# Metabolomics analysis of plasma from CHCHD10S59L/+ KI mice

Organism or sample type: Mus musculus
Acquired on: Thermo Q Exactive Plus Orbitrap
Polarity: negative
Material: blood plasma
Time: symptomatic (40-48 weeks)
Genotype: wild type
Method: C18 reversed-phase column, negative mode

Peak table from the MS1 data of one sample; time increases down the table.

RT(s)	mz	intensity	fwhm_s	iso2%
43	769.787	2.1e5	3	-
43	646.776	1.8e5	3	-
43	791.318	1.7e5	2	-
43	778.774	1.4e5	2	-
44	795.793	3.1e5	4	-
44	213.085	2.3e5	8	-
44	790.813	5.3e5	4	-
44	858.803	3.0e5	5	-
44	837.774	2.1e5	3	-
44	853.747	1.5e5	2	-
44	708.807	1.4e5	3	-
44	238.932	1.4e5	4	-
44	808.835	7.6e5	6	-
44	722.828	6.3e5	4	-
44	741.851	3.0e5	6	-
44	68.994	1.7e5	2	-
44	657.890	1.5e5	3	-
44	318.953	6.8e5	6	-
44	799.802	5.1e5	3	-
44	782.829	3.8e5	5	-
44	84.989	3.5e5	6	-
44	654.839	2.7e5	3	-
45	605.876	6.8e5	6	-
45	747.789	4.1e5	3	-
45	765.310	3.3e5	3	-
45	816.822	2.8e5	5	-
45	781.284	2.6e5	3	-
45	850.816	2.6e5	3	-
45	791.816	2.5e5	4	-
45	841.284	2.1e5	3	-
45	791.773	2.1e5	2	-
45	723.330	2.0e5	3	-
45	747.291	1.9e5	5	-
45	572.831	1.9e5	3	-
45	857.260	1.8e5	3	-
45	522.915	1.6e5	4	-
45	839.737	1.6e5	2	-
45	758.822	7.1e5	5	-
45	832.796	7.0e5	4	-
45	807.789	6.8e5	3	-
45	822.763	6.3e5	3	-
45	738.755	4.9e5	3	-
45	714.841	4.1e5	6	-
45	799.304	3.6e5	4	-
45	773.298	3.1e5	3	-
45	731.317	2.8e5	4	-
45	763.762	2.2e5	4	-
45	656.792	2.1e5	2	-
45	850.271	2.0e5	2	-
45	742.849	2.0e5	6	-
45	825.311	1.9e5	3	-
45	663.828	1.7e5	2	-
45	790.272	1.3e5	3	-
45	606.873	7.1e5	5	-
45	600.781	7.0e5	3	-
45	696.821	6.2e5	4	-
45	866.790	5.8e5	3	-
45	864.743	3.9e5	3	-
45	797.756	3.4e5	3	-
45	532.793	2.8e5	3	-
45	757.324	2.8e5	3	-
45	670.814	2.7e5	3	-
45	816.277	2.2e5	2	-
46	814.777	7.9e5	3	-
46	448.832	7.3e5	3	-
46	748.834	6.0e5	2	-
46	754.776	5.4e5	3	-
46	212.921	5.0e5	3	-
46	712.795	4.5e5	2	35
46	752.730	4.4e5	3	-
46	739.304	3.6e5	3	-
46	807.292	3.3e5	3	-
46	796.757	2.9e5	3	-
46	822.717	2.6e5	3	-
46	602.779	2.5e5	3	-
46	380.844	2.1e5	3	-
46	705.310	1.8e5	2	-
46	755.279	1.5e5	2	-
46	706.854	1.5e5	6	-
46	556.858	1.5e5	3	-
46	754.728	1.2e5	3	-
46	836.692	1.2e5	2	-
46	798.802	7.9e5	4	-
46	841.785	7.0e5	4	-
46	746.790	6.8e5	3	-
46	842.783	6.6e5	3	-
46	296.883	5.1e5	4	-
46	820.718	4.9e5	3	-
46	670.767	4.6e5	3	-
46	830.750	4.4e5	3	-
46	521.914	4.2e5	6	-
46	662.827	3.5e5	3	-
46	762.763	3.3e5	2	-
46	723.828	2.6e5	5	-
46	684.743	2.5e5	2	-
46	849.272	2.4e5	3	-
46	450.830	2.3e5	2	-
46	833.298	2.3e5	5	-
46	68.994	1.9e5	2	-
46	789.272	1.8e5	2	-
46	697.323	1.8e5	3	-
46	678.802	1.8e5	4	-
46	774.298	1.8e5	5	-
46	823.266	1.7e5	4	-
46	824.265	1.6e5	4	-
46	792.769	1.5e5	2	-
46	534.792	1.3e5	2	-
46	789.771	7.8e5	3	-
46	757.824	5.7e5	5	-
46	173.104	5.5e5	2	-
46	833.797	4.0e5	3	-
46	589.902	2.8e5	6	-
46	222.049	2.7e5	4	-
46	740.303	2.0e5	4	-
46	774.840	1.9e5	4	-
46	640.819	1.8e5	4	-
46	791.317	1.8e5	2	-
46	607.876	1.3e5	4	-
47	241.092	4.4e5	3	-
47	680.847	2.8e5	6	-
47	543.909	1.9e5	2	-
47	867.292	1.8e5	4	-
47	527.935	2.6e5	1	-
47	391.960	2.4e5	2	-
47	365.888	2.0e5	2	-
47	64.226	1.4e5	6	-
47	595.923	1.3e5	1	-
47	179.936	1.2e5	2	-
47	132.922	3.3e5	2	-
47	600.909	2.7e5	2	-
47	375.986	2.4e5	2	-
47	240.010	2.4e5	2	-
47	459.947	2.3e5	2	-
47	323.972	1.8e5	1	-
47	851.805	1.6e5	2	-
47	611.897	1.6e5	2	-
47	171.077	1.5e5	4	-
47	820.847	1.3e5	1	-
47	688.963	1.3e5	2	-
47	584.935	6.3e5	2	-
47	448.960	6.1e5	2	-
47	652.923	6.0e5	2	-
47	485.000	5.5e5	2	-
47	636.949	5.3e5	2	-
47	720.911	4.6e5	2	-
47	463.945	4.5e5	3	-
47	699.856	3.7e5	2	-
47	199.033	3.6e5	3	-
47	307.998	3.3e5	2	-
47	736.885	3.2e5	2	-
47	767.843	3.1e5	2	-
47	788.899	3.0e5	2	-
47	112.997	3.0e5	2	-
47	683.882	2.9e5	2	-
47	804.873	2.8e5	2	-
47	715.830	2.7e5	2	-
47	531.933	2.6e5	3	-
47	772.924	2.5e5	2	-
47	116.920	2.2e5	2	-
47	156.027	2.2e5	4	-
47	783.818	2.1e5	2	-
47	511.867	1.9e5	2	-
47	856.884	1.8e5	2	-
47	620.975	1.7e5	2	-
47	239.065	1.6e5	2	-
47	475.922	1.3e5	2	-
47	112.953	1.3e5	5	-
48	568.961	6.7e5	2	-
48	516.948	5.7e5	2	-
48	547.907	5.6e5	3	-
48	427.905	5.0e5	3	-
48	563.881	4.9e5	2	-
48	615.894	4.6e5	2	-
48	495.893	4.1e5	3	-
48	631.868	4.1e5	3	-
48	552.988	3.6e5	2	-
48	704.937	3.4e5	2	-
48	579.855	3.0e5	2	-
48	668.897	2.9e5	2	-
48	647.842	2.6e5	2	-
48	532.921	1.9e5	2	-
48	79.956	1.8e5	2	-
48	752.858	1.7e5	2	-
48	313.114	1.6e5	3	-
48	464.934	1.4e5	2	-
48	489.937	1.3e5	1	-
48	541.951	1.3e5	2	-
48	457.989	1.3e5	2	-
48	479.919	7.4e5	3	-
48	297.011	4.5e5	3	-
48	405.975	2.6e5	2	-
48	599.921	2.2e5	2	-
48	337.988	2.0e5	3	-
48	518.946	1.3e5	1	-
48	444.008	1.3e5	2	-
48	675.890	1.3e5	1	-
48	128.034	8.2e5	2	-
48	59.012	5.0e5	1	-
48	387.965	4.3e5	2	-
48	322.014	3.9e5	2	-
